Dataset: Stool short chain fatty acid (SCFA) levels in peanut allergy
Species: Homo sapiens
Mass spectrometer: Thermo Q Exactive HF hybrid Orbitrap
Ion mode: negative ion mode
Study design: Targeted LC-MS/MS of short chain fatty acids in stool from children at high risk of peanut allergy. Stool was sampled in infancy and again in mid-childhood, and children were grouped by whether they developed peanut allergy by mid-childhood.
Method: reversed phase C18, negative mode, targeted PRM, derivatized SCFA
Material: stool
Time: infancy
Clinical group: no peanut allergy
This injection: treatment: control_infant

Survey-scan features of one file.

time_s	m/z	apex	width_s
394	215.0769	2.5e4	4
394	316.9479	2.4e4	2
394	184.0510	2.9e4	2
394	226.1096	2.9e4	11
394	353.1482	2.5e4	2
394	225.0780	3.1e4	16
394	333.1320	2.7e4	8
394	178.0251	2.6e4	2
394	258.0636	2.6e4	3
394	255.1101	2.5e4	15
394	177.0664	2.4e4	2
394	205.1091	2.3e4	5
394	294.0846	2.2e4	2
394	352.8539	2.1e4	6
395	187.0732	4.8e4	29
395	167.0355	2.9e4	4
395	174.0498	2.6e4	14
395	196.0835	2.5e4	4
395	253.1207	2.3e4	4
395	195.0599	2.1e4	2
395	180.9229	3.0e4	14
395	304.9140	2.4e4	3
395	197.9226	2.3e4	6
395	371.9012	2.7e4	12
395	292.0955	3.2e4	6
395	308.1003	3.1e4	20
395	343.1275	2.6e4	11
395	180.0884	2.3e4	14
396	188.0674	3.2e4	41
396	254.1161	2.6e4	4
396	281.0894	2.6e4	11
396	277.0945	2.7e4	6
396	232.9317	2.5e4	10
396	362.8757	2.5e4	3
396	255.0736	2.4e4	5
396	238.9316	2.3e4	3
396	326.9036	2.0e4	5
397	205.8667	2.0e4	2
397	197.0756	2.7e4	9
397	360.1430	2.1e4	4
397	152.0014	1.9e4	4
397	327.1214	2.5e4	9
397	217.1092	2.4e4	3
398	335.1378	2.4e4	6
398	186.0437	2.4e4	2
398	235.9444	2.0e4	2
398	162.8926	1.7e4	3
398	191.0762	2.5e4	7
398	206.9722	2.2e4	2
398	178.0504	2.6e4	13
398	198.9359	2.2e4	4
399	228.0524	3.8e4	32
399	256.1205	2.0e4	3
399	306.1211	3.8e4	47
399	202.1094	3.2e4	11
399	263.1043	2.8e4	7
399	353.1483	2.6e4	5
400	354.1324	3.8e4	8
400	198.0415	3.6e4	8
400	161.0559	3.5e4	56
400	344.1115	3.5e4	2
400	150.0300	3.3e4	20
400	322.1164	3.3e4	24
400	358.1274	3.3e4	5
400	254.0685	3.2e4	6
400	306.1111	3.1e4	19
400	279.1213	3.0e4	4
400	255.0736	2.8e4	5
400	167.0355	2.8e4	3
400	317.1368	2.6e4	2
400	215.0338	2.5e4	1
400	177.0663	2.5e4	3
400	193.0362	2.4e4	4
401	326.1010	3.2e4	14
401	276.0741	3.2e4	28
401	290.1261	2.8e4	10
401	152.9245	2.0e4	1
401	179.9356	3.6e4	48
401	352.8538	2.0e4	2
401	251.1150	3.2e4	24
401	336.1328	3.1e4	2
401	282.0846	3.0e4	16
401	311.1012	3.0e4	3
401	318.1321	2.8e4	7
401	357.1432	2.3e4	4
401	225.7956	2.2e4	2
402	277.0944	2.8e4	4
402	203.8686	2.2e4	4
402	212.9826	3.4e4	60
402	227.0573	3.2e4	6
402	309.1109	3.2e4	3
402	296.1002	3.2e4	9
402	266.0790	3.0e4	8
402	174.0496	2.8e4	5
402	178.0251	2.8e4	2
402	271.1315	2.6e4	28
402	151.0140	2.3e4	4
402	299.1010	2.1e4	2
402	254.1160	3.1e4	3
402	202.0829	2.9e4	3
